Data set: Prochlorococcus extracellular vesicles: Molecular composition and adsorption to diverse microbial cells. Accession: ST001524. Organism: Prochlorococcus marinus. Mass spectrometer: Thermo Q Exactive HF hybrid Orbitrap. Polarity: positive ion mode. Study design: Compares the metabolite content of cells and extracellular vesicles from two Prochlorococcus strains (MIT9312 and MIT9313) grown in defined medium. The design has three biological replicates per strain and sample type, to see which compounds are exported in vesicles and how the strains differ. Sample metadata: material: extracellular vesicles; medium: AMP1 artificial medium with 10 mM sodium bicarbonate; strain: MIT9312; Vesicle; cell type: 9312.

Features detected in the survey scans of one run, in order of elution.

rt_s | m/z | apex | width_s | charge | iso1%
1452 | 376.891 | 2.6e5 | 7 | - | -
1452 | 600.816 | 2.5e5 | 14 | - | -
1452 | 586.781 | 2.2e5 | 7 | - | -
1452 | 119.982 | 2.2e5 | 13 | - | -
1453 | 722.670 | 6.1e5 | 6 | - | -
1453 | 598.785 | 5.5e5 | 8 | - | -
1453 | 496.767 | 5.3e5 | 7 | - | -
1453 | 536.759 | 4.9e5 | 6 | - | -
1453 | 656.698 | 4.6e5 | 5 | - | -
1453 | 700.688 | 4.5e5 | 7 | - | -
1453 | 740.705 | 3.9e5 | 6 | - | -
1453 | 594.724 | 3.9e5 | 5 | - | -
1453 | 286.874 | 3.3e5 | 5 | - | -
1453 | 246.882 | 3.3e5 | 7 | - | -
1453 | 604.794 | 2.8e5 | 4 | - | -
1453 | 784.670 | 2.8e5 | 5 | - | -
1453 | 704.750 | 2.7e5 | 4 | - | -
1453 | 230.908 | 2.7e5 | 9 | - | -
1453 | 392.865 | 2.6e5 | 8 | - | -
1453 | 850.733 | 2.5e5 | 4 | - | -
1453 | 95.044 | 2.5e5 | 7 | - | -
1453 | 806.648 | 2.2e5 | 4 | - | -
1453 | 620.767 | 2.2e5 | 5 | - | -
1453 | 718.725 | 6.1e5 | 7 | - | -
1453 | 802.707 | 4.2e5 | 8 | - | -
1453 | 476.847 | 3.5e5 | 8 | - | -
1453 | 656.726 | 3.2e5 | 7 | - | -
1453 | 698.742 | 3.1e5 | 9 | - | -
1453 | 762.691 | 2.6e5 | 6 | - | -
1453 | 310.913 | 2.4e5 | 24 | - | -
1453 | 818.680 | 2.4e5 | 6 | - | -
1453 | 886.688 | 2.0e5 | 4 | - | -
1454 | 362.824 | 6.0e5 | 8 | - | -
1454 | 864.708 | 5.6e5 | 8 | - | -
1454 | 634.742 | 5.4e5 | 7 | - | -
1454 | 364.816 | 4.3e5 | 12 | - | -
1454 | 592.777 | 4.1e5 | 7 | - | -
1454 | 536.785 | 4.1e5 | 8 | - | -
1454 | 632.680 | 3.7e5 | 6 | - | -
1454 | 218.896 | 3.6e5 | 18 | - | -
1454 | 446.767 | 3.6e5 | 8 | - | -
1454 | 572.743 | 3.3e5 | 6 | - | -
1454 | 566.708 | 3.0e5 | 6 | - | -
1454 | 552.731 | 3.0e5 | 7 | - | -
1454 | 348.875 | 2.9e5 | 12 | - | -
1454 | 618.733 | 2.7e5 | 8 | - | -
1454 | 250.051 | 2.5e5 | 19 | - | -
1454 | 676.760 | 2.1e5 | 5 | - | -
1454 | 384.794 | 2.1e5 | 10 | - | -
1454 | 650.715 | 2.1e5 | 5 | - | -
1455 | 528.779 | 5.9e5 | 9 | - | -
1455 | 368.820 | 5.9e5 | 9 | - | -
1455 | 758.744 | 5.6e5 | 8 | - | -
1455 | 506.797 | 5.2e5 | 9 | - | -
1455 | 218.866 | 5.2e5 | 11 | - | -
1455 | 550.760 | 4.7e5 | 9 | - | -
1455 | 512.767 | 4.6e5 | 10 | - | -
1455 | 526.716 | 4.3e5 | 8 | - | -
1455 | 360.814 | 4.1e5 | 8 | - | -
1455 | 512.741 | 4.0e5 | 7 | - | -
1455 | 514.803 | 4.0e5 | 7 | - | -
1455 | 466.779 | 3.9e5 | 8 | - | -
1455 | 712.717 | 3.8e5 | 7 | - | -
1455 | 628.735 | 3.8e5 | 8 | - | -
1455 | 606.753 | 3.7e5 | 8 | - | -
1455 | 348.842 | 3.6e5 | 12 | - | -
1455 | 614.759 | 3.4e5 | 6 | - | -
1455 | 492.821 | 3.3e5 | 6 | - | -
1455 | 880.683 | 3.0e5 | 5 | - | -
1455 | 422.814 | 2.9e5 | 7 | - | -
1455 | 514.768 | 2.9e5 | 9 | - | -
1455 | 326.887 | 2.9e5 | 16 | - | -
1455 | 734.699 | 2.8e5 | 8 | - | -
1455 | 716.745 | 2.7e5 | 9 | - | -
1455 | 286.868 | 2.4e5 | 15 | - | -
1455 | 227.970 | 2.2e5 | 16 | - | -
1455 | 392.826 | 2.2e5 | 8 | - | -
1455 | 554.789 | 2.2e5 | 10 | - | -
1455 | 484.763 | 2.1e5 | 5 | - | -
1455 | 602.756 | 2.1e5 | 10 | - | -
1455 | 262.856 | 2.0e5 | 9 | - | -
1455 | 570.762 | 1.8e5 | 6 | - | -
1455 | 300.850 | 1.7e5 | 5 | - | -
1456 | 406.802 | 5.6e5 | 11 | - | -
1456 | 346.838 | 4.6e5 | 7 | - | -
1456 | 446.795 | 4.5e5 | 9 | - | -
1456 | 284.867 | 4.2e5 | 16 | - | -
1456 | 488.761 | 4.1e5 | 8 | - | -
1456 | 406.776 | 3.7e5 | 7 | - | -
1456 | 300.811 | 3.4e5 | 10 | - | -
1456 | 532.807 | 3.1e5 | 10 | - | -
1456 | 528.741 | 2.9e5 | 7 | - | -
1456 | 616.790 | 2.9e5 | 12 | - | -
1456 | 448.825 | 2.9e5 | 11 | - | -
1456 | 456.798 | 2.8e5 | 10 | - | -
1456 | 256.860 | 2.8e5 | 9 | - | -
1456 | 460.744 | 2.8e5 | 8 | - | -
1456 | 260.883 | 2.6e5 | 11 | - | -
1456 | 264.886 | 2.5e5 | 16 | - | -
1456 | 470.808 | 2.4e5 | 9 | - | -
1456 | 342.835 | 2.2e5 | 6 | - | -
1456 | 610.697 | 2.1e5 | 5 | - | -
1456 | 548.782 | 2.1e5 | 9 | - | -
1456 | 716.660 | 2.0e5 | 6 | - | -
1456 | 472.772 | 2.0e5 | 11 | - | -
1456 | 94.546 | 2.0e5 | 20 | - | -
1456 | 86.061 | 1.8e5 | 43 | - | -
1456 | 636.704 | 1.8e5 | 9 | - | -
1456 | 408.803 | 1.7e5 | 11 | - | -
1457 | 300.841 | 3.3e5 | 13 | - | -
1457 | 302.842 | 2.5e5 | 11 | - | -
1457 | 164.898 | 2.5e5 | 10 | - | -
1457 | 632.764 | 2.4e5 | 8 | - | -
1457 | 422.777 | 2.3e5 | 9 | - | -
1457 | 486.782 | 2.0e5 | 6 | - | -
1457 | 342.861 | 2.0e5 | 15 | - | -
1457 | 230.913 | 1.8e5 | 14 | - | -
1458 | 220.890 | 3.3e5 | 13 | - | -
1458 | 268.890 | 2.4e5 | 13 | - | -
1458 | 260.850 | 2.3e5 | 10 | - | -
1458 | 138.919 | 2.0e5 | 12 | - | -
1458 | 578.736 | 2.0e5 | 6 | - | -
1458 | 84.064 | 2.0e5 | 41 | - | -
1458 | 354.780 | 2.0e5 | 5 | - | -
1458 | 163.098 | 1.9e5 | 44 | - | -
1458 | 182.140 | 1.6e5 | 14 | - | -
1458 | 238.869 | 1.6e5 | 12 | - | -
1458 | 244.877 | 1.5e5 | 8 | - | -
1458 | 356.805 | 1.4e5 | 7 | - | -
1459 | 274.826 | 5.8e5 | 12 | - | -
1459 | 205.957 | 3.1e5 | 18 | - | -
1459 | 176.939 | 2.9e5 | 15 | - | -
1459 | 464.799 | 2.1e5 | 7 | - | -
1459 | 248.912 | 1.8e5 | 14 | - | -
1459 | 594.713 | 1.6e5 | 6 | - | -
1459 | 382.815 | 1.4e5 | 12 | - | -
1460 | 340.831 | 6.7e5 | 13 | - | -
1460 | 125.082 | 3.5e5 | 48 | - | -
1460 | 149.082 | 3.1e5 | 45 | - | -
1460 | 222.895 | 1.6e5 | 12 | - | -
1460 | 178.903 | 1.4e5 | 14 | - | -
1460 | 177.976 | 1.3e5 | 18 | - | -
1460 | 100.087 | 1.1e5 | 39 | - | -
1461 | 171.149 | 5.0e5 | 10 | - | -
1461 | 90.092 | 4.5e5 | 47 | - | -
1461 | 118.123 | 4.4e5 | 43 | - | -
1461 | 100.113 | 4.0e5 | 46 | - | -
1461 | 234.834 | 3.6e5 | 12 | - | -
1461 | 102.067 | 3.6e5 | 46 | - | -
1461 | 182.902 | 2.8e5 | 17 | - | -
1461 | 160.965 | 2.7e5 | 23 | - | -
1461 | 127.087 | 2.7e5 | 48 | - | -
1461 | 212.852 | 2.7e5 | 10 | - | -
1461 | 340.797 | 2.3e5 | 7 | - | -
1461 | 274.858 | 2.3e5 | 11 | - | -
1461 | 156.077 | 2.2e5 | 44 | - | -
1461 | 163.133 | 2.0e5 | 43 | - | -
1461 | 342.826 | 1.8e5 | 9 | - | -
1461 | 252.844 | 1.3e5 | 6 | - | -
1461 | 316.816 | 1.3e5 | 6 | - | -
1461 | 318.816 | 1.3e5 | 7 | - | -
1461 | 116.107 | 1.2e5 | 37 | - | -
1461 | 148.967 | 1.0e5 | 20 | - | -
1461 | 245.949 | 9.9e4 | 9 | - | -
1462 | 536.166 | 6.0e5 | 15 | - | -
1462 | 88.076 | 5.5e5 | 45 | - | -
1462 | 95.061 | 3.6e5 | 46 | - | -
1462 | 152.920 | 2.8e5 | 13 | - | -
1462 | 198.876 | 2.7e5 | 13 | - | -
1462 | 141.066 | 1.7e5 | 38 | - | -
1462 | 360.833 | 1.6e5 | 12 | - | -
1462 | 104.082 | 1.5e5 | 17 | - | -
1462 | 153.958 | 1.5e5 | 20 | - | -
1462 | 115.051 | 1.2e5 | 36 | - | -
1463 | 188.942 | 2.7e5 | 23 | - | -
1463 | 344.858 | 2.2e5 | 18 | - | -
1463 | 136.950 | 2.0e5 | 25 | - | -
1463 | 328.884 | 1.2e5 | 31 | - | -
1464 | 174.896 | 5.5e5 | 16 | - | -
1464 | 137.980 | 4.2e5 | 23 | - | -
1464 | 234.869 | 2.3e5 | 12 | - | -
1464 | 179.007 | 1.9e5 | 19 | - | -
1464 | 122.970 | 1.8e5 | 21 | - | -
1464 | 138.944 | 1.7e5 | 13 | - | -
1464 | 366.841 | 1.2e5 | 23 | - | -
1464 | 338.819 | 1.2e5 | 10 | - | -
1464 | 316.836 | 1.1e5 | 10 | - | -
1464 | 103.051 | 8.9e4 | 36 | - | -
1464 | 152.082 | 3.0e5 | 48 | - | -
1464 | 219.930 | 2.9e5 | 18 | - | -
1464 | 199.949 | 2.5e5 | 18 | - | -
1464 | 126.103 | 2.4e5 | 44 | - | -
1464 | 128.082 | 2.4e5 | 43 | - | -
1464 | 254.868 | 1.6e5 | 10 | - | -
1464 | 179.093 | 1.5e5 | 37 | - | -
1464 | 162.929 | 1.0e5 | 18 | - | -
1464 | 152.924 | 9.2e4 | 9 | - | -
1464 | 226.930 | 8.0e4 | 5 | - | -
1465 | 276.850 | 1.8e5 | 11 | - | -
1465 | 300.901 | 1.0e5 | 12 | - | -
1465 | 148.097 | 8.4e4 | 36 | - | -
1465 | 182.092 | 7.6e4 | 33 | - | -
1465 | 150.077 | 6.5e4 | 33 | - | -
1466 | 203.956 | 4.2e5 | 26 | - | -
1466 | 238.894 | 3.7e5 | 22 | 1 | 15
1466 | 322.845 | 1.5e5 | 23 | - | -
1466 | 96.958 | 7.0e4 | 28 | - | -
1466 | 191.028 | 5.5e4 | 29 | - | -
1467 | 165.071 | 3.9e5 | 23 | - | -
1467 | 136.087 | 3.6e5 | 48 | - | -
1467 | 278.881 | 2.8e5 | 37 | - | -
1467 | 239.928 | 2.7e5 | 19 | - | -
1467 | 260.876 | 2.7e5 | 25 | - | -
1467 | 179.010 | 2.1e5 | 39 | - | -
1467 | 165.030 | 1.9e5 | 38 | - | -
1467 | 300.862 | 1.9e5 | 27 | - | -
1467 | 138.981 | 4.8e4 | 8 | - | -
1468 | 153.077 | 2.0e5 | 41 | - | -
1468 | 167.093 | 1.6e5 | 39 | - | -
1468 | 142.098 | 1.5e5 | 39 | - | -
1468 | 139.098 | 1.2e5 | 35 | - | -
1468 | 217.946 | 8.6e4 | 20 | - | -
1468 | 241.926 | 6.8e4 | 22 | - | -
1469 | 97.040 | 1.2e5 | 39 | - | -
1469 | 177.077 | 5.2e4 | 30 | - | -
1470 | 108.056 | 1.7e5 | 41 | - | -
1470 | 224.128 | 1.3e5 | 37 | - | -
1470 | 138.103 | 1.2e5 | 37 | - | -
1470 | 255.906 | 6.2e4 | 21 | - | -
1471 | 137.984 | 5.6e5 | 41 | - | -
1471 | 125.071 | 4.3e5 | 48 | - | -
1471 | 137.082 | 4.2e5 | 46 | - | -
1471 | 222.921 | 4.1e5 | 36 | - | -
1471 | 138.066 | 3.5e5 | 46 | - | -
1471 | 111.092 | 2.5e5 | 37 | - | -
1471 | 109.076 | 1.7e5 | 40 | - | -
1471 | 219.989 | 1.7e5 | 35 | - | -
1471 | 128.118 | 1.7e5 | 8 | - | -
1471 | 115.087 | 1.6e5 | 39 | - | -
1471 | 139.087 | 1.3e5 | 37 | - | -
1471 | 148.087 | 1.2e5 | 39 | - | -
1471 | 127.050 | 1.1e5 | 36 | - | -
1471 | 168.077 | 1.1e5 | 37 | - | -
1471 | 150.066 | 7.6e4 | 35 | - | -
1471 | 228.069 | 7.2e4 | 33 | - | -
1471 | 177.114 | 6.0e4 | 35 | - | -
1471 | 153.113 | 5.7e4 | 28 | - | -
1471 | 87.067 | 5.6e4 | 30 | - | -
1471 | 129.102 | 5.5e4 | 28 | - | -
1471 | 195.088 | 4.9e4 | 27 | - | -
1471 | 129.070 | 4.7e4 | 28 | - | -
1471 | 136.022 | 4.5e4 | 28 | - | -
1471 | 180.113 | 4.5e4 | 20 | - | -
1472 | 87.056 | 4.4e5 | 48 | - | -
1472 | 117.066 | 2.2e5 | 40 | - | -
1472 | 151.098 | 2.0e5 | 44 | - | -
1472 | 141.077 | 1.1e5 | 36 | - | -
1473 | 178.123 | 4.5e5 | 50 | - | -
1473 | 144.077 | 2.1e5 | 40 | - | -
1473 | 116.082 | 1.8e5 | 42 | - | -
1473 | 134.071 | 1.6e5 | 40 | - | -
1473 | 94.066 | 1.4e5 | 39 | - | -
1473 | 137.071 | 8.7e4 | 31 | - | -
1473 | 224.955 | 7.6e4 | 32 | - | -
1474 | 114.067 | 3.1e5 | 46 | - | -
1474 | 99.075 | 1.5e5 | 39 | - | -
1474 | 146.980 | 9.2e4 | 35 | - | -
1474 | 150.001 | 8.2e4 | 25 | - | -
1475 | 113.071 | 5.8e5 | 47 | - | -
1475 | 93.022 | 4.8e4 | 29 | - | -
1475 | 172.116 | 4.2e4 | 25 | - | -
1476 | 126.066 | 5.8e5 | 46 | 1 | 6
1476 | 111.056 | 4.1e5 | 48 | - | -
1476 | 100.076 | 1.8e5 | 39 | - | -
1476 | 145.097 | 1.3e5 | 39 | - | -
1476 | 190.108 | 6.0e4 | 30 | - | -
1476 | 194.104 | 5.3e4 | 26 | - | -
1477 | 223.955 | 5.9e5 | 36 | - | -
1477 | 221.023 | 1.8e5 | 32 | - | -
1477 | 165.051 | 1.5e5 | 33 | - | -
1477 | 231.116 | 1.4e5 | 36 | - | -
1477 | 243.207 | 1.0e5 | 36 | - | -
1477 | 161.082 | 7.7e4 | 35 | - | -
1477 | 391.285 | 7.5e4 | 31 | - | -
1477 | 398.840 | 6.3e4 | 30 | - | -
1477 | 195.974 | 6.3e4 | 30 | - | -
1477 | 386.843 | 5.4e4 | 18 | - | -
1477 | 178.109 | 4.4e4 | 7 | - | -
1477 | 220.990 | 4.3e4 | 28 | - | -
1478 | 144.982 | 2.1e5 | 38 | - | -
1478 | 284.889 | 1.4e5 | 34 | - | -
1478 | 131.118 | 1.2e5 | 39 | - | -
1478 | 306.871 | 9.3e4 | 28 | - | -
1478 | 402.817 | 6.9e4 | 17 | - | -
1478 | 108.081 | 4.8e4 | 29 | - | -
1478 | 198.185 | 4.7e4 | 28 | - | -
1479 | 119.090 | 2.9e5 | 42 | - | -
1479 | 244.902 | 2.1e5 | 37 | - | -
1479 | 225.952 | 9.7e4 | 33 | - | -
1479 | 110.060 | 8.1e4 | 35 | - | -
1479 | 350.867 | 6.7e4 | 27 | - | -
1479 | 233.924 | 6.0e4 | 31 | - | -
1479 | 81.045 | 5.6e4 | 29 | - | -
1479 | 98.080 | 5.5e4 | 32 | - | -
1479 | 229.191 | 5.1e4 | 29 | - | -
1480 | 124.087 | 6.6e5 | 49 | - | -
1480 | 171.113 | 4.3e5 | 39 | - | -
1480 | 100.051 | 3.8e5 | 46 | - | -
1480 | 142.111 | 1.9e5 | 42 | - | -
1480 | 167.013 | 1.8e5 | 31 | - | -
1480 | 96.056 | 1.7e5 | 43 | - | -
1480 | 120.056 | 8.8e4 | 34 | - | -
1480 | 123.055 | 8.7e4 | 36 | - | -
1480 | 155.081 | 8.5e4 | 36 | - | -
1480 | 239.932 | 8.3e4 | 22 | - | -
1480 | 380.836 | 7.4e4 | 27 | - | -
1480 | 102.055 | 4.7e4 | 28 | - | -
1480 | 205.108 | 4.6e4 | 29 | - | -
1480 | 102.075 | 4.5e4 | 30 | - | -
1481 | 111.067 | 2.5e5 | 40 | - | -
1481 | 129.077 | 2.1e5 | 40 | - | -
1481 | 217.951 | 2.1e5 | 30 | - | -
1481 | 340.843 | 9.5e4 | 29 | - | -
1481 | 404.848 | 5.7e4 | 16 | - | -
1481 | 151.087 | 5.3e4 | 31 | - | -
1482 | 201.973 | 3.5e5 | 32 | - | -
1482 | 175.098 | 1.1e5 | 38 | - | -
1482 | 143.011 | 9.0e4 | 32 | - | -
1482 | 173.082 | 6.0e4 | 31 | - | -
1482 | 224.918 | 5.6e4 | 28 | - | -
1483 | 130.086 | 2.6e5 | 43 | - | -
1483 | 208.039 | 1.5e5 | 35 | - | -
1483 | 135.067 | 1.3e5 | 36 | - | -
1483 | 250.988 | 1.1e5 | 30 | - | -
1483 | 267.976 | 4.3e4 | 25 | - | -
1484 | 114.075 | 4.5e4 | 27 | - | -
1484 | 212.095 | 5.7e5 | 37 | 1 | 9
1484 | 114.055 | 6.9e4 | 32 | - | -
1484 | 156.138 | 6.6e4 | 35 | - | -
1484 | 239.139 | 6.2e4 | 28 | - | -
1484 | 313.143 | 4.3e4 | 27 | - | -
1485 | 176.093 | 3.0e5 | 40 | - | -
1485 | 324.869 | 1.3e5 | 24 | - | -
1485 | 240.924 | 1.2e5 | 30 | - | -
1485 | 364.862 | 9.4e4 | 24 | - | -
1485 | 166.046 | 7.6e4 | 34 | - | -
1485 | 318.861 | 7.0e4 | 27 | - | -
1485 | 237.001 | 6.7e4 | 33 | - | -
1485 | 193.057 | 6.5e4 | 30 | - | -
1485 | 154.061 | 6.3e4 | 31 | - | -
1485 | 341.879 | 5.7e4 | 23 | - | -
1485 | 124.051 | 5.6e4 | 34 | - | -
1485 | 100.059 | 4.4e4 | 28 | - | -
1486 | 87.092 | 2.2e5 | 8 | - | -
1486 | 382.867 | 1.0e5 | 22 | - | -
1486 | 206.077 | 8.3e4 | 31 | - | -
1486 | 193.063 | 8.3e4 | 31 | - | -
1486 | 158.092 | 7.4e4 | 34 | - | -
1486 | 223.021 | 5.3e4 | 30 | - | -
1486 | 442.791 | 4.9e4 | 22 | - | -
1486 | 398.828 | 4.8e4 | 15 | - | -
1486 | 86.084 | 4.7e4 | 16 | - | -
1487 | 140.021 | 1.7e5 | 34 | - | -
1487 | 105.066 | 8.2e4 | 33 | - | -
1488 | 404.834 | 8.9e4 | 17 | - | -
1488 | 184.075 | 8.9e4 | 33 | - | -
1488 | 91.051 | 7.2e4 | 31 | - | -
1488 | 150.051 | 6.7e4 | 30 | - | -
1488 | 426.817 | 6.5e4 | 19 | - | -
1488 | 169.097 | 4.7e4 | 28 | - | -
1488 | 117.070 | 4.7e4 | 26 | - | -
1489 | 338.342 | 1.2e5 | 34 | - | -
1489 | 100.040 | 6.8e4 | 33 | - | -
1489 | 184.108 | 5.3e4 | 30 | - | -
1490 | 97.992 | 3.5e5 | 33 | - | -
1490 | 88.051 | 1.5e5 | 39 | - | -
1490 | 112.076 | 6.9e4 | 34 | - | -
1490 | 149.023 | 6.1e4 | 32 | - | -
1490 | 126.041 | 4.7e4 | 28 | - | -
1490 | 304.922 | 4.4e4 | 19 | - | -
1491 | 123.067 | 3.4e5 | 41 | - | -
1491 | 82.014 | 2.0e5 | 34 | - | -
1491 | 270.279 | 1.6e5 | 36 | - | -
1491 | 129.066 | 1.4e5 | 39 | - | -
1491 | 101.035 | 9.0e4 | 33 | - | -
1491 | 276.196 | 8.2e4 | 34 | - | -
1491 | 199.006 | 6.8e4 | 24 | - | -
1491 | 320.904 | 5.6e4 | 24 | - | -
1491 | 400.904 | 4.8e4 | 13 | - | -
1491 | 237.987 | 4.3e4 | 12 | - | -
1492 | 262.907 | 4.1e5 | 35 | - | -
1492 | 181.031 | 3.8e5 | 25 | - | -
1492 | 204.007 | 2.9e5 | 23 | 1 | 11
1492 | 118.065 | 2.0e5 | 40 | - | -
1492 | 166.071 | 2.0e5 | 33 | - | -
1492 | 142.052 | 1.9e5 | 34 | - | -
1492 | 143.082 | 1.1e5 | 36 | - | -
1492 | 348.977 | 9.7e4 | 18 | - | -
1492 | 182.031 | 9.4e4 | 28 | - | -
1492 | 297.916 | 9.1e4 | 16 | - | -
